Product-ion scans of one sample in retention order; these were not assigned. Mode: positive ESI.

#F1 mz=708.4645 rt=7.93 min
"89.058","2"
"133.086","2"
"177.113","2"
"221.140","1"
"265.166","1"
"675.460","1"
"697.472","2"
"697.978","2"
"698.476","1"
"704.501","1"
"705.505","1"
"705.986","18"
"706.488","13"
"708.464","100"

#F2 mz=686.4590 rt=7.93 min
"89.058","4"
"117.090","1"
"133.086","6"
"155.099","2"
"177.112","5"
"199.125","2"
"221.139","3"
"243.153","2"
"265.166","2"
"675.457","2"
"675.960","1"
"683.973","11"
"684.474","10"
"686.451","100"

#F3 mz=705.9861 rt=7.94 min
"89.058","19"
"133.085","16"
"144.077","4"
"177.112","10"
"221.139","7"
"675.466","4"
"675.968","4"
"697.473","12"
"697.977","8"
"698.471","5"
"702.922","4"
"703.498","100"
"704.009","5"
"705.987","86"

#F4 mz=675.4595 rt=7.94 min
"89.059","100"
"133.085","81"
"144.077","26"
"166.090","34"
"177.112","57"
"188.104","48"
"210.117","38"
"232.129","39"
"254.144","40"
"276.155","29"
"336.255","28"
"377.212","22"
"549.320","28"
"675.458","69"

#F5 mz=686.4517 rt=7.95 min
"89.058","2"
"133.086","2"
"177.112","2"
"199.126","1"
"221.139","2"
"243.152","1"
"265.166","1"
"276.154","1"
"675.459","3"
"675.958","2"
"676.463","1"
"683.973","16"
"684.475","12"
"686.451","100"

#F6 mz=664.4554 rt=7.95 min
"89.058","45"
"133.086","69"
"155.099","17"
"177.112","70"
"199.126","23"
"221.139","39"
"243.152","24"
"265.166","21"
"653.447","20"
"653.950","18"
"660.475","14"
"661.477","30"
"661.960","100"
"662.461","71"

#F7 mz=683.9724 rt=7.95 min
"89.059","20"
"133.086","21"
"144.077","7"
"177.113","19"
"221.139","11"
"232.127","4"
"254.142","4"
"653.447","5"
"675.457","17"
"675.963","19"
"676.466","6"
"681.496","8"
"681.997","5"
"683.972","100"

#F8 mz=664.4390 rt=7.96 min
"89.058","2"
"133.085","3"
"155.100","1"
"177.112","3"
"199.125","1"
"221.139","2"
"243.153","2"
"265.164","2"
"653.447","3"
"653.949","2"
"654.451","1"
"661.959","14"
"662.461","10"
"664.438","100"

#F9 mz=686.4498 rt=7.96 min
"89.058","2"
"133.085","2"
"166.090","1"
"177.114","2"
"210.117","1"
"221.138","1"
"276.157","1"
"653.445","1"
"653.949","1"
"675.459","2"
"675.962","2"
"683.973","11"
"684.476","9"
"686.451","100"

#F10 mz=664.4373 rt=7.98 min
"89.059","2"
"133.085","2"
"144.076","1"
"177.113","2"
"221.138","1"
"232.131","1"
"631.438","1"
"631.935","1"
"653.446","3"
"653.947","2"
"654.449","1"
"661.960","12"
"662.461","9"
"664.437","100"

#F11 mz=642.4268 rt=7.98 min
"89.058","3"
"133.086","3"
"155.099","1"
"177.112","3"
"199.125","1"
"210.116","1"
"221.140","2"
"243.151","1"
"631.435","3"
"631.935","2"
"632.438","1"
"639.946","8"
"640.448","7"
"642.424","100"

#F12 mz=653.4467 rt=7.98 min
"89.058","87"
"133.085","100"
"166.089","40"
"177.113","40"
"188.103","33"
"210.117","41"
"232.130","45"
"254.143","34"
"276.156","36"
"380.283","24"
"527.808","23"
"650.410","50"
"650.908","36"
"653.447","62"

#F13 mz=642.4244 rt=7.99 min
"89.058","2"
"133.085","2"
"177.112","2"
"188.104","1"
"221.138","1"
"232.130","1"
"243.149","1"
"505.292","1"
"631.433","4"
"631.935","2"
"632.436","1"
"639.947","12"
"640.448","9"
"642.424","100"

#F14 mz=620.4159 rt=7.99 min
"89.058","5"
"133.086","5"
"155.099","2"
"177.112","5"
"199.127","2"
"221.139","2"
"243.152","2"
"393.971","2"
"540.005","2"
"609.419","2"
"609.920","2"
"617.933","7"
"618.436","6"
"620.411","100"

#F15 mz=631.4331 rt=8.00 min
"89.059","100"
"133.086","83"
"166.090","34"
"177.111","41"
"188.104","46"
"210.116","39"
"221.139","25"
"232.130","35"
"254.142","43"
"276.157","25"
"505.290","34"
"628.396","35"
"628.900","24"
"631.430","45"

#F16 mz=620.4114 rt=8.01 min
"89.059","2"
"133.086","3"
"177.112","2"
"199.125","1"
"221.139","1"
"393.969","1"
"483.278","1"
"540.006","1"
"609.421","3"
"609.923","2"
"610.423","1"
"617.934","9"
"618.436","7"
"620.411","100"

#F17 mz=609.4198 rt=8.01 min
"89.058","100"
"133.085","83"
"144.077","36"
"166.091","37"
"177.113","59"
"188.103","55"
"210.118","51"
"232.130","59"
"254.143","40"
"276.155","26"
"336.256","28"
"483.280","29"
"483.782","24"
"609.419","31"

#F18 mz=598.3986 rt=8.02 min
"89.058","2"
"133.085","3"
"177.113","3"
"199.125","1"
"221.139","2"
"232.129","1"
"243.153","1"
"461.265","1"
"587.406","3"
"587.910","3"
"588.410","1"
"595.920","6"
"596.421","5"
"598.398","100"

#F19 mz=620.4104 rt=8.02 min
"89.058","2"
"133.085","2"
"177.113","1"
"188.104","1"
"331.953","1"
"393.971","1"
"477.988","1"
"540.006","3"
"558.016","1"
"609.418","3"
"609.921","2"
"617.934","7"
"618.435","7"
"620.411","100"

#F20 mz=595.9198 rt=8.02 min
"89.058","25"
"133.085","33"
"177.112","19"
"188.103","9"
"210.118","8"
"221.139","12"
"232.130","10"
"254.143","11"
"276.156","10"
"461.265","16"
"587.407","56"
"587.908","37"
"588.408","12"
"595.919","100"

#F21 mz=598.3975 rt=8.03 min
"89.058","2"
"133.086","2"
"166.090","1"
"177.112","1"
"188.103","1"
"210.117","1"
"232.130","1"
"461.267","1"
"587.407","3"
"587.910","2"
"588.410","1"
"595.919","6"
"596.421","5"
"598.398","100"

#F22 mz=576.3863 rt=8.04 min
"89.058","2"
"133.085","4"
"177.112","3"
"199.125","1"
"210.116","1"
"221.138","1"
"439.253","1"
"439.756","1"
"565.393","3"
"565.895","3"
"566.396","1"
"573.906","3"
"574.409","3"
"576.385","100"

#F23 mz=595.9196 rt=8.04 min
"89.058","26"
"133.085","27"
"166.091","9"
"177.114","15"
"188.104","10"
"210.116","11"
"232.130","12"
"254.144","12"
"461.268","21"
"565.396","11"
"587.406","45"
"587.908","41"
"588.414","9"
"595.920","100"

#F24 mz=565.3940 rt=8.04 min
"85.099","21"
"89.058","100"
"133.085","84"
"144.077","28"
"166.090","53"
"177.112","38"
"188.104","48"
"210.117","54"
"232.129","38"
"254.141","24"
"336.259","17"
"377.214","18"
"439.251","39"
"565.393","29"

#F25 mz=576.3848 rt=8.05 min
"89.058","2"
"133.086","2"
"177.112","1"
"188.104","1"
"210.117","1"
"232.131","1"
"254.143","1"
"439.255","1"
"565.393","3"
"565.896","3"
"566.399","1"
"573.907","4"
"574.408","4"
"576.385","100"

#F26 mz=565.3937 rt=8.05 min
"85.100","19"
"89.058","100"
"133.086","73"
"144.077","29"
"166.091","54"
"177.112","56"
"188.104","61"
"210.116","48"
"232.131","36"
"254.144","26"
"276.157","20"
"336.257","22"
"439.254","50"
"565.392","24"

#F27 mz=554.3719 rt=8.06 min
"89.058","2"
"133.086","2"
"166.090","1"
"177.113","2"
"188.103","1"
"210.117","1"
"221.140","1"
"417.240","1"
"543.382","3"
"543.883","2"
"544.385","1"
"551.893","3"
"552.396","3"
"554.372","100"

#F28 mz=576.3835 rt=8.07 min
"89.059","3"
"133.084","1"
"166.090","1"
"177.114","1"
"210.117","1"
"232.131","2"
"254.142","1"
"417.246","1"
"543.382","1"
"565.394","3"
"565.896","3"
"573.906","2"
"574.410","3"
"576.385","100"

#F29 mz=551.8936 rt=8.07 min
"89.059","36"
"133.085","42"
"166.089","27"
"177.112","25"
"188.104","26"
"210.117","29"
"232.130","26"
"254.143","22"
"417.240","30"
"417.744","17"
"543.380","100"
"543.882","58"
"544.383","16"
"551.895","71"

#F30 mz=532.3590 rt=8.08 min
"89.058","3"
"133.085","4"
"155.099","1"
"177.112","3"
"188.104","1"
"210.117","1"
"221.139","1"
"232.131","1"
"395.226","2"
"521.367","3"
"521.870","2"
"529.882","2"
"530.381","2"
"532.358","100"

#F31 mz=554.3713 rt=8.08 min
"89.059","2"
"133.085","1"
"166.090","1"
"177.111","1"
"210.115","1"
"232.128","1"
"417.239","1"
"417.745","1"
"543.378","4"
"543.881","3"
"544.385","1"
"551.897","2"
"552.394","3"
"554.371","100"

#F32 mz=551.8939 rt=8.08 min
"89.058","46"
"133.085","39"
"144.077","17"
"166.090","23"
"177.114","19"
"188.103","35"
"210.116","35"
"232.129","30"
"417.240","50"
"417.740","19"
"543.379","96"
"543.882","54"
"544.381","20"
"551.892","100"

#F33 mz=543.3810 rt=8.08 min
"89.058","100"
"133.085","75"
"144.077","31"
"166.089","45"
"177.112","38"
"188.104","67"
"210.115","38"
"221.142","31"
"232.130","50"
"417.243","38"
"417.740","27"
"540.345","68"
"540.849","55"
"541.352","35"

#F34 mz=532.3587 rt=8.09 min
"89.058","2"
"133.085","1"
"166.091","1"
"177.113","1"
"188.104","2"
"210.117","1"
"232.131","1"
"254.144","1"
"395.226","2"
"521.367","2"
"521.870","2"
"529.880","1"
"530.381","1"
"532.359","100"

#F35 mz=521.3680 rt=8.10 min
"85.100","25"
"89.058","100"
"133.085","58"
"144.078","33"
"166.091","63"
"177.111","25"
"188.104","51"
"210.118","36"
"232.130","36"
"333.185","16"
"377.221","16"
"395.229","31"
"395.732","15"
"518.332","16"

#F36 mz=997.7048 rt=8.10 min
"993.751","3"
"994.753","1"
"997.705","100"

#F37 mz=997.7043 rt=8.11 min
"993.755","2"
"994.762","1"
"997.705","100"

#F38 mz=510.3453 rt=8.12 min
"85.100","1"
"89.058","2"
"133.083","2"
"166.087","1"
"177.112","2"
"188.103","1"
"210.119","1"
"254.142","1"
"351.199","1"
"373.213","2"
"499.350","2"
"499.861","1"
"507.868","1"
"510.345","100"

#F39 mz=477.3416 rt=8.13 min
"85.098","34"
"89.058","100"
"133.086","44"
"144.075","51"
"166.089","84"
"177.115","19"
"188.103","82"
"210.117","45"
"221.140","17"
"232.130","24"
"326.307","16"
"351.205","16"
"377.214","30"
"477.348","23"

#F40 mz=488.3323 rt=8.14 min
"89.058","1"
"133.086","2"
"144.077","1"
"166.091","1"
"177.114","1"
"188.105","1"
"210.116","1"
"232.131","1"
"254.141","1"
"351.203","2"
"477.342","2"
"477.844","1"
"488.332","100"

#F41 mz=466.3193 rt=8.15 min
"89.058","2"
"133.086","1"
"155.098","1"
"166.087","1"
"177.114","2"
"180.138","1"
"181.143","1"
"310.311","1"
"311.316","1"
"329.189","1"
"463.426","2"
"463.814","1"
"464.434","1"
"466.319","100"

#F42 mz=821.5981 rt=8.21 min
"184.073","1"
"817.651","1"
"818.645","1"
"819.582","1"
"821.598","100"

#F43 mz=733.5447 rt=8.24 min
"731.476","1"
"733.544","100"

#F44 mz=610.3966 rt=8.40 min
"227.202","9"
"228.208","7"
"376.208","4"
"421.344","4"
"424.389","3"
"606.587","4"
"607.460","15"
"607.595","13"
"607.916","10"
"608.427","10"
"608.481","4"
"608.590","3"
"608.737","3"
"610.399","100"

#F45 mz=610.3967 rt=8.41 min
"227.202","8"
"282.278","6"
"283.280","5"
"298.297","4"
"422.340","4"
"592.500","6"
"607.385","10"
"607.444","13"
"607.535","5"
"607.588","10"
"607.911","4"
"608.429","9"
"608.574","5"
"610.397","100"

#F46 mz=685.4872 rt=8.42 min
"223.063","5"
"227.204","4"
"299.063","4"
"356.065","4"
"359.034","3"
"373.102","3"
"390.310","4"
"682.475","5"
"682.538","5"
"683.354","4"
"683.488","11"
"683.573","5"
"683.947","4"
"685.487","100"

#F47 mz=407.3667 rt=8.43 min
"81.066","13"
"95.084","14"
"107.084","15"
"109.098","15"
"135.116","15"
"163.152","15"
"184.072","19"
"187.150","14"
"199.149","14"
"201.161","12"
"203.179","17"
"264.269","20"
"325.289","18"
"407.367","100"

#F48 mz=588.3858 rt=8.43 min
"89.058","7"
"191.106","4"
"227.201","8"
"310.311","4"
"411.373","6"
"427.356","4"
"428.353","5"
"475.994","7"
"558.006","8"
"585.399","9"
"585.431","7"
"585.918","5"
"586.047","12"
"588.382","100"

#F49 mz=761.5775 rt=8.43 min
"89.054","4"
"130.095","4"
"185.141","3"
"201.128","3"
"307.716","3"
"329.196","3"
"335.230","4"
"518.363","3"
"758.009","3"
"758.528","7"
"759.453","3"
"759.531","7"
"759.639","4"
"761.574","100"

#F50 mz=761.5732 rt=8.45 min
"117.089","5"
"184.074","3"
"204.159","3"
"229.143","3"
"233.175","3"
"279.165","3"
"307.260","3"
"437.951","3"
"757.548","3"
"758.022","3"
"758.518","5"
"759.451","4"
"759.563","15"
"761.576","100"

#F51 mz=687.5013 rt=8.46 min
"99.079","6"
"131.081","6"
"255.155","4"
"429.270","4"
"454.296","4"
"666.516","4"
"683.539","4"
"684.113","4"
"684.422","9"
"684.471","17"
"684.533","7"
"684.950","6"
"685.487","59"
"687.500","100"

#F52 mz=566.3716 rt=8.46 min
"101.070","4"
"107.083","4"
"108.085","4"
"227.202","10"
"254.158","5"
"284.261","4"
"310.305","8"
"411.370","5"
"563.359","8"
"563.417","8"
"564.315","4"
"564.353","6"
"564.478","5"
"566.369","100"

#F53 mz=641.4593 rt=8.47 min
"97.100","2"
"108.086","2"
"131.082","2"
"313.207","2"
"340.325","2"
"365.150","2"
"368.330","2"
"638.412","3"
"638.473","2"
"638.517","7"
"639.455","7"
"639.490","5"
"639.942","2"
"641.462","100"

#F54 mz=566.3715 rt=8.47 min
"131.077","6"
"143.083","4"
"186.120","8"
"194.209","5"
"195.102","4"
"227.206","6"
"264.269","6"
"282.282","5"
"423.364","6"
"441.318","6"
"549.431","5"
"563.368","11"
"563.444","6"
"566.374","100"

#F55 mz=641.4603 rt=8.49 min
"117.088","7"
"267.162","3"
"283.282","3"
"284.324","3"
"285.208","3"
"340.328","4"
"385.299","3"
"441.340","4"
"621.497","3"
"638.441","7"
"638.482","8"
"639.468","10"
"639.549","3"
"641.462","100"

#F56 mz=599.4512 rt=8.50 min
"108.087","8"
"137.109","7"
"247.845","8"
"280.266","21"
"282.277","11"
"297.255","7"
"341.319","8"
"342.318","7"
"579.555","15"
"596.496","7"
"596.539","8"
"597.439","30"
"597.557","8"
"599.453","100"

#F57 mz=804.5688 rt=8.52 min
"101.095","24"
"117.090","30"
"175.134","31"
"184.074","100"
"186.120","32"
"215.146","31"
"244.167","67"
"273.188","38"
"505.333","26"
"621.413","25"
"679.456","26"
"800.863","25"
"801.588","24"
"802.586","25"

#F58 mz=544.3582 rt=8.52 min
"131.081","15"
"169.108","8"
"213.165","9"
"215.109","8"
"246.142","10"
"282.274","11"
"336.756","10"
"380.030","10"
"541.422","13"
"541.464","13"
"542.350","10"
"542.419","10"
"542.511","8"
"544.359","100"

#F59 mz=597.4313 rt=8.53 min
"277.180","4"
"282.279","8"
"283.285","4"
"311.314","3"
"317.175","11"
"343.323","4"
"411.355","5"
"562.539","4"
"579.552","5"
"594.387","5"
"594.511","3"
"595.406","7"
"595.532","10"
"597.432","100"

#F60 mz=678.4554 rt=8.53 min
"184.073","9"
"257.823","6"
"279.065","7"
"282.283","7"
"323.085","8"
"415.250","6"
"489.346","8"
"536.223","7"
"636.001","7"
"675.377","9"
"675.475","29"
"675.532","29"
"676.487","32"
"678.455","100"

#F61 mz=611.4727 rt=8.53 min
"89.056","7"
"119.089","7"
"189.114","8"
"189.162","7"
"205.194","9"
"217.193","12"
"283.261","8"
"339.266","8"
"405.350","7"
"423.360","100"
"424.366","37"
"425.376","20"
"608.451","7"
"609.455","8"

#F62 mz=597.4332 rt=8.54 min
"175.136","5"
"188.100","4"
"282.277","9"
"317.171","10"
"318.168","4"
"325.320","8"
"343.321","5"
"343.350","6"
"560.499","4"
"579.543","13"
"595.375","7"
"595.458","7"
"595.560","8"
"597.436","100"

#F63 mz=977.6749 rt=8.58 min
"173.088","2"
"184.218","2"
"227.178","2"
"227.206","3"
"267.188","2"
"317.171","3"
"777.509","3"
"948.097","2"
"973.657","2"
"973.706","6"
"973.735","5"
"975.695","4"
"975.768","2"
"977.680","100"

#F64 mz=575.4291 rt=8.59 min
"173.084","7"
"245.174","7"
"317.170","28"
"318.174","10"
"318.201","11"
"319.188","54"
"320.191","7"
"402.265","9"
"442.296","7"
"572.027","10"
"572.457","10"
"573.315","7"
"573.422","53"
"575.437","100"

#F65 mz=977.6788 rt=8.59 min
"200.101","3"
"227.195","4"
"418.282","3"
"423.378","3"
"509.264","2"
"839.014","3"
"848.089","3"
"885.542","3"
"973.646","3"
"973.723","6"
"974.936","3"
"975.677","3"
"975.731","3"
"977.677","100"

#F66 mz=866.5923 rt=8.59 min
"115.072","8"
"134.099","5"
"233.168","7"
"264.182","5"
"524.352","5"
"621.461","5"
"697.514","7"
"708.607","5"
"863.597","12"
"863.656","21"
"863.735","6"
"864.575","6"
"864.628","12"
"866.596","100"

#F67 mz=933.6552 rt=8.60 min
"117.046","2"
"227.199","3"
"733.477","3"
"929.636","4"
"929.691","5"
"930.561","3"
"930.663","3"
"931.456","2"
"931.539","2"
"931.601","2"
"931.672","4"
"931.746","2"
"931.943","2"
"933.647","100"

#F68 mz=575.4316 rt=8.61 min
"278.258","9"
"310.312","10"
"315.200","9"
"317.171","13"
"319.189","56"
"320.193","28"
"517.413","8"
"518.384","8"
"572.038","9"
"572.466","19"
"572.521","11"
"573.424","43"
"573.503","11"
"575.434","100"

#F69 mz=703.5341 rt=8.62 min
"81.068","6"
"143.108","5"
"200.139","5"
"205.207","4"
"229.149","5"
"283.263","7"
"391.313","4"
"417.231","7"
"533.489","4"
"659.394","4"
"699.501","6"
"700.492","19"
"701.495","19"
"703.532","100"

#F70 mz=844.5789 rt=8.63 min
"87.040","5"
"117.092","8"
"133.086","5"
"157.119","4"
"233.173","4"
"291.221","4"
"447.291","6"
"552.813","5"
"823.600","4"
"840.599","5"
"841.573","20"
"842.589","22"
"842.669","6"
"844.587","100"

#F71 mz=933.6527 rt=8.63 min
"193.087","5"
"227.199","7"
"288.979","4"
"317.204","5"
"339.224","5"
"845.068","5"
"868.581","5"
"929.639","11"
"929.704","8"
"930.662","8"
"930.716","8"
"931.636","11"
"931.712","9"
"933.654","100"

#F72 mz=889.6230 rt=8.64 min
"117.094","1"
"195.140","1"
"227.201","3"
"293.737","1"
"391.294","1"
"453.291","1"
"689.450","2"
"804.849","1"
"885.604","2"
"885.668","5"
"886.670","2"
"887.616","5"
"888.023","1"
"889.627","100"

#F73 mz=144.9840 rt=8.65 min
"103.955","2"
"121.966","100"
"123.964","5"
"131.961","39"
"133.958","3"
"144.982","39"

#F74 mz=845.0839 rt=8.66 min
"117.096","3"
"147.109","3"
"184.073","8"
"291.215","4"
"790.522","3"
"801.024","3"
"841.579","7"
"841.634","3"
"842.108","5"
"842.579","9"
"842.665","3"
"843.438","3"
"843.575","12"
"845.085","100"

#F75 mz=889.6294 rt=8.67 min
"109.103","5"
"207.140","5"
"254.106","6"
"291.234","4"
"399.259","4"
"618.418","4"
"629.396","6"
"690.443","5"
"697.451","6"
"885.614","6"
"886.604","7"
"886.651","6"
"887.637","15"
"889.620","100"

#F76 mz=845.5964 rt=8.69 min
"175.132","3"
"184.076","2"
"418.290","1"
"505.324","1"
"645.411","2"
"841.617","3"
"842.098","4"
"842.589","3"
"842.659","2"
"843.071","1"
"843.106","2"
"843.576","8"
"844.082","6"
"845.595","100"

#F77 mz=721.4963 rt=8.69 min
"101.094","12"
"282.276","9"
"285.208","17"
"329.227","24"
"365.167","18"
"400.315","12"
"409.207","10"
"609.384","15"
"717.529","13"
"718.505","16"
"719.031","10"
"719.484","27"
"719.532","18"
"721.498","100"

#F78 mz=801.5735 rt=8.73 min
"184.076","4"
"228.205","2"
"405.240","2"
"520.347","1"
"529.416","1"
"602.414","1"
"635.428","1"
"797.583","3"
"798.523","1"
"798.589","2"
"799.470","2"
"799.537","2"
"799.586","3"
"801.572","100"

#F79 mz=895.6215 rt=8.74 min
"99.080","15"
"175.113","7"
"175.132","7"
"184.077","7"
"217.129","7"
"563.381","6"
"661.448","6"
"891.633","7"
"892.615","8"
"892.676","7"
"892.753","6"
"893.541","6"
"893.630","20"
"895.615","100"

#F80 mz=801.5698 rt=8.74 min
"184.071","1"
"227.209","3"
"228.206","2"
"429.225","1"
"601.397","2"
"746.491","1"
"797.557","2"
"797.635","2"
"798.512","1"
"798.573","2"
"799.532","2"
"799.582","2"
"799.683","1"
"801.572","100"

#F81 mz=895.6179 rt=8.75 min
"131.090","6"
"233.171","7"
"262.195","7"
"277.198","6"
"366.170","6"
"375.297","6"
"595.408","10"
"607.406","7"
"891.658","9"
"892.614","11"
"892.703","10"
"893.129","19"
"893.654","27"
"895.621","100"

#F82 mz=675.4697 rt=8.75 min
"99.083","34"
"117.089","63"
"133.086","36"
"215.147","34"
"285.203","38"
"411.366","23"
"417.226","34"
"565.349","53"
"639.471","22"
"672.511","100"
"672.773","24"
"673.478","65"
"673.508","64"
"675.478","42"

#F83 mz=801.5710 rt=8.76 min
"163.072","2"
"184.072","5"
"201.144","2"
"299.237","3"
"309.276","3"
"465.373","2"
"635.449","3"
"797.604","3"
"798.504","3"
"798.621","7"
"799.529","4"
"799.572","5"
"799.632","3"
"801.573","100"

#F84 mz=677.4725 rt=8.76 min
"117.092","13"
"365.175","15"
"496.307","20"
"497.329","14"
"565.352","19"
"635.469","18"
"674.085","14"
"674.499","16"
"674.519","20"
"674.565","22"
"674.992","19"
"675.471","27"
"675.525","19"
"677.477","100"

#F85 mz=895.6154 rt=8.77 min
"179.118","5"
"200.124","6"
"215.141","5"
"288.070","5"
"528.379","4"
"566.755","6"
"834.571","4"
"892.608","16"
"892.661","6"
"893.065","6"
"893.140","10"
"893.188","7"
"893.616","12"
"895.615","100"

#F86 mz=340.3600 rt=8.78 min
"111.078","6"
"125.020","5"
"135.115","5"
"164.925","8"
"170.151","6"
"173.975","7"
"198.181","7"
"281.100","5"
"281.132","5"
"297.224","9"
"302.147","5"
"322.328","11"
"338.345","12"
"340.357","100"

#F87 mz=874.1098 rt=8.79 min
"81.072","9"
"117.089","6"
"164.927","6"
"262.197","7"
"284.211","7"
"291.215","6"
"505.329","7"
"856.534","8"
"870.927","7"
"871.100","13"
"871.555","10"
"871.610","19"
"872.606","33"
"874.105","100"

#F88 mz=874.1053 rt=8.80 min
"117.090","11"
"175.131","6"
"215.164","5"
"233.178","10"
"407.297","5"
"621.362","4"
"795.554","4"
"870.584","7"
"871.129","9"
"871.618","11"
"871.651","15"
"872.147","5"
"872.598","15"
"874.106","100"

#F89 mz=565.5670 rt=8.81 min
"281.186","10"
"282.280","67"
"283.282","20"
"299.308","30"
"309.327","10"
"310.310","100"
"311.317","10"
"327.341","34"
"367.268","10"
"520.490","16"
"521.492","14"
"545.507","13"
"563.375","10"
"565.573","64"

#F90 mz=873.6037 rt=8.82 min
"99.077","5"
"115.074","3"
"117.090","6"
"175.137","4"
"204.156","4"
"233.179","5"
"869.545","5"
"869.603","4"
"870.599","7"
"870.671","3"
"871.120","9"
"871.615","9"
"871.643","9"
"873.602","100"

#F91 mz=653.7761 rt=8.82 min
"101.097","13"
"108.081","15"
"157.117","9"
"175.137","14"
"189.167","9"
"243.159","11"
"269.255","9"
"276.153","10"
"401.231","14"
"447.296","11"
"650.413","18"
"651.456","15"
"651.514","9"
"653.772","100"
